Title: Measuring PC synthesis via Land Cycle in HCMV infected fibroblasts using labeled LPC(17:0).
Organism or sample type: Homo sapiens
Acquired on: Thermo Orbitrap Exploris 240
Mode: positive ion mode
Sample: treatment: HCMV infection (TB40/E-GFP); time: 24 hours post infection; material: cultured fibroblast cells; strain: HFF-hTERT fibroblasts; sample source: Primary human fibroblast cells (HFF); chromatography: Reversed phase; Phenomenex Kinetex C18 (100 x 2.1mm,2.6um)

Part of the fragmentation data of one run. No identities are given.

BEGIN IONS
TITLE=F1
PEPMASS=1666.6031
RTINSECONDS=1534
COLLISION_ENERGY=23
157.923 43
180.750 47
202.089 100
209.680 45
236.105 47
815.835 49
836.298 51
1029.057 50
END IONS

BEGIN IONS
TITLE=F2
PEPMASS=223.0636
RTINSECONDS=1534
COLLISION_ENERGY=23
88.933 18
99.980 19
138.938 17
192.067 19
223.064 100
END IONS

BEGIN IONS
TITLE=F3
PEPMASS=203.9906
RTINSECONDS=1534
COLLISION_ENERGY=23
72.020 14
75.014 15
126.014 15
170.051 16
203.991 100
END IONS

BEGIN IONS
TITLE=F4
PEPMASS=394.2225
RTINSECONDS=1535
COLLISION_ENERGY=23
88.978 89
92.979 71
128.099 69
228.970 100
250.816 76
305.272 72
343.969 70
END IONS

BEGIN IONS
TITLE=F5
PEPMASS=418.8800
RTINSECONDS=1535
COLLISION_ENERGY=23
56.060 52
68.911 46
202.089 93
228.964 100
381.042 54
END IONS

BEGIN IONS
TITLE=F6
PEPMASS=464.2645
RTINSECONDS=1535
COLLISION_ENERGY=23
98.123 69
138.086 84
206.868 100
241.114 77
364.976 76
391.435 81
END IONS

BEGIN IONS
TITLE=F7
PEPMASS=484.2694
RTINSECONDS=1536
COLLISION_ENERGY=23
60.021 38
64.994 35
163.838 35
202.089 62
228.961 46
391.823 32
409.912 39
484.275 100
END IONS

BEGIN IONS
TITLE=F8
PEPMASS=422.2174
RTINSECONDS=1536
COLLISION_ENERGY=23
52.065 47
65.918 59
71.953 52
169.111 52
202.090 100
216.953 49
228.965 85
234.226 55
294.225 63
END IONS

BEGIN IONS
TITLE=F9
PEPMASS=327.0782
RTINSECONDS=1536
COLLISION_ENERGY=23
58.904 27
65.019 27
74.101 24
144.090 30
202.089 46
211.896 24
247.827 30
327.078 100
END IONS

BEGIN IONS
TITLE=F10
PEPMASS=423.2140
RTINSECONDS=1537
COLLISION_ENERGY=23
56.031 6
88.978 10
230.021 6
423.214 100
END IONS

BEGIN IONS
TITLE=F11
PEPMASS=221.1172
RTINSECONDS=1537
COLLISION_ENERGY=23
83.938 4
90.977 12
144.860 4
157.076 4
221.117 100
END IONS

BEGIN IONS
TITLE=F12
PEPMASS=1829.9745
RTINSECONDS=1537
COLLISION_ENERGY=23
155.963 48
188.162 47
202.089 73
228.970 100
230.883 45
274.182 45
290.318 43
299.068 50
719.660 47
840.619 44
842.950 50
1045.887 59
1109.274 49
END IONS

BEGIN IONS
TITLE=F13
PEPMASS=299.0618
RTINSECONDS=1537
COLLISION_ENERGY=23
172.944 54
202.089 89
215.082 61
225.127 67
299.063 100
END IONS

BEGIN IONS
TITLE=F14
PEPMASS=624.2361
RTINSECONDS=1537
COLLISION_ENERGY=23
82.078 45
153.873 43
202.089 100
414.309 43
424.819 45
577.004 62
605.838 48
END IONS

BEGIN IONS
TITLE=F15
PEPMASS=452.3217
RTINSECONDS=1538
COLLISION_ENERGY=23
76.891 66
84.956 63
88.978 100
161.979 67
217.990 67
232.767 68
406.049 78
END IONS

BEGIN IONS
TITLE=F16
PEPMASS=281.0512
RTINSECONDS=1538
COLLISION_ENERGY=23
51.984 35
84.045 37
101.951 34
125.102 38
281.051 100
END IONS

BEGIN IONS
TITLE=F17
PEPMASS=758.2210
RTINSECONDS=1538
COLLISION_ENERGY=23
80.948 8
149.045 11
167.055 6
202.089 11
210.123 6
221.085 24
225.043 14
228.968 9
239.095 20
281.051 41
295.103 9
299.062 100
341.018 15
355.070 46
359.028 27
415.036 41
429.088 80
503.107 53
624.345 7
678.528 6
758.218 13
END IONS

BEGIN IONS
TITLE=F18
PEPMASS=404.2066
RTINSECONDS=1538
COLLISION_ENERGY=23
61.988 73
67.943 79
72.090 73
185.984 80
228.965 100
235.269 77
355.426 81
END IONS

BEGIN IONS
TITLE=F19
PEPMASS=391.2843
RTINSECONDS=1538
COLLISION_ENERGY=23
77.068 20
93.880 16
145.062 17
183.833 18
228.970 100
249.256 19
336.365 18
END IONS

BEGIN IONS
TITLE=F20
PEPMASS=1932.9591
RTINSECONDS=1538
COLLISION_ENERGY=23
167.710 21
189.207 19
199.498 20
215.478 19
228.969 100
353.005 22
374.171 20
381.592 19
430.708 19
447.067 22
478.429 22
849.706 20
1124.118 25
END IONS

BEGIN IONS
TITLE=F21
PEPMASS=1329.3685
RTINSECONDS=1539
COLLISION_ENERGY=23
147.043 91
180.194 100
283.183 93
299.200 87
319.228 96
340.962 80
362.875 76
367.412 76
424.513 92
517.676 91
529.441 79
549.004 90
554.787 85
1110.794 96
END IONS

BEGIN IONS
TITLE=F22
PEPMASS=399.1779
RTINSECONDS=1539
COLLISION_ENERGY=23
64.692 2
82.510 2
110.245 2
122.165 2
124.652 2
134.605 2
232.816 2
297.480 2
399.178 100
END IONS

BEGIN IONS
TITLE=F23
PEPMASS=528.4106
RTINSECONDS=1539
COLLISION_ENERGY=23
368.985 78
408.470 86
417.890 95
453.789 100
END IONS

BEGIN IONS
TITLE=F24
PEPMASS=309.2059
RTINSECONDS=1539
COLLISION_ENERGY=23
53.902 23
132.083 20
171.914 17
202.066 40
202.089 38
209.913 21
228.966 100
257.016 20
264.211 19
END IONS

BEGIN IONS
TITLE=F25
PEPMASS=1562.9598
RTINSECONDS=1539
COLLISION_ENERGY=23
186.375 89
188.142 95
245.899 99
251.883 97
290.116 89
323.792 93
362.880 95
475.833 95
727.825 93
805.554 100
816.733 88
END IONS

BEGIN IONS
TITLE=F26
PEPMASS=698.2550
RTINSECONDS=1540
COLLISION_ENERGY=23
176.795 68
228.963 100
248.937 68
265.252 78
END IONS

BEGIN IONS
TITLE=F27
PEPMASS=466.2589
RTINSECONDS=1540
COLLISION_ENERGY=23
73.949 52
81.958 45
202.089 100
281.304 56
375.889 57
END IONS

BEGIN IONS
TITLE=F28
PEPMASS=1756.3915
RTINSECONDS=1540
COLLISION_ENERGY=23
167.501 56
190.755 61
201.540 62
202.089 100
273.090 64
363.606 67
540.223 63
620.441 89
969.857 58
1020.982 66
1524.106 81
END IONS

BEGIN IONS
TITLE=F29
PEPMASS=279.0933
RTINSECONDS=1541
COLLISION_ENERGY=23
93.916 4
116.111 4
122.863 4
136.892 4
140.034 4
228.968 6
279.093 100
END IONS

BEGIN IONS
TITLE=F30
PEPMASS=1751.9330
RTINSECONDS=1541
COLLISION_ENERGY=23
181.137 20
201.479 22
228.960 100
228.976 45
248.928 21
322.543 23
407.164 21
463.247 21
608.738 23
644.241 23
1553.375 26
1606.716 24
END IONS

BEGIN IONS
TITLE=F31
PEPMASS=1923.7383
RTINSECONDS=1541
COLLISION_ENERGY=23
152.101 87
156.583 71
220.633 79
241.268 84
250.066 74
275.359 80
313.715 80
326.459 73
335.491 100
369.245 74
486.992 84
566.734 92
580.057 87
808.362 85
925.322 88
1118.468 83
END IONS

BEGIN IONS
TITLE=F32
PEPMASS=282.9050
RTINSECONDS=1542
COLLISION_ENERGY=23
58.078 20
141.874 18
192.100 21
219.141 21
223.254 20
228.971 100
END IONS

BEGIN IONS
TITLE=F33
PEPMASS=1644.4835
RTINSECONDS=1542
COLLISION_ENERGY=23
239.526 82
582.634 93
1354.250 100
1423.310 100
END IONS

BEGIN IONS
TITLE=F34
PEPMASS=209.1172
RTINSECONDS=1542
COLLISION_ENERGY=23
135.080 77
209.117 100
END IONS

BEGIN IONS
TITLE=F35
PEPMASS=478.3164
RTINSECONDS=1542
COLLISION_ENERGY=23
64.016 95
107.062 83
208.061 95
233.278 100
END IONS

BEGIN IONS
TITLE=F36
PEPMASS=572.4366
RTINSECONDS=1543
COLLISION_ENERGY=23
134.931 49
167.070 53
202.089 100
205.940 53
END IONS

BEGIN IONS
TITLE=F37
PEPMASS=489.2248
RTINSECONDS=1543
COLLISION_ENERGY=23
110.059 5
151.815 5
195.794 6
228.963 8
485.551 5
489.224 100
END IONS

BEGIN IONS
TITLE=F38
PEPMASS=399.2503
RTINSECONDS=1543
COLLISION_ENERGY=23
50.529 89
78.287 100
88.271 89
118.061 97
268.453 95
END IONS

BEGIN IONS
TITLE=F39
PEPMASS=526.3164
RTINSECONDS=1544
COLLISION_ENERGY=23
57.906 45
59.971 43
228.970 100
316.994 50
368.144 43
414.187 48
420.420 45
END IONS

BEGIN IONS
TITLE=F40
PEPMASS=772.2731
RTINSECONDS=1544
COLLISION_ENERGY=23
88.978 17
99.017 19
228.966 100
260.064 18
326.240 20
346.018 19
418.430 18
620.484 17
END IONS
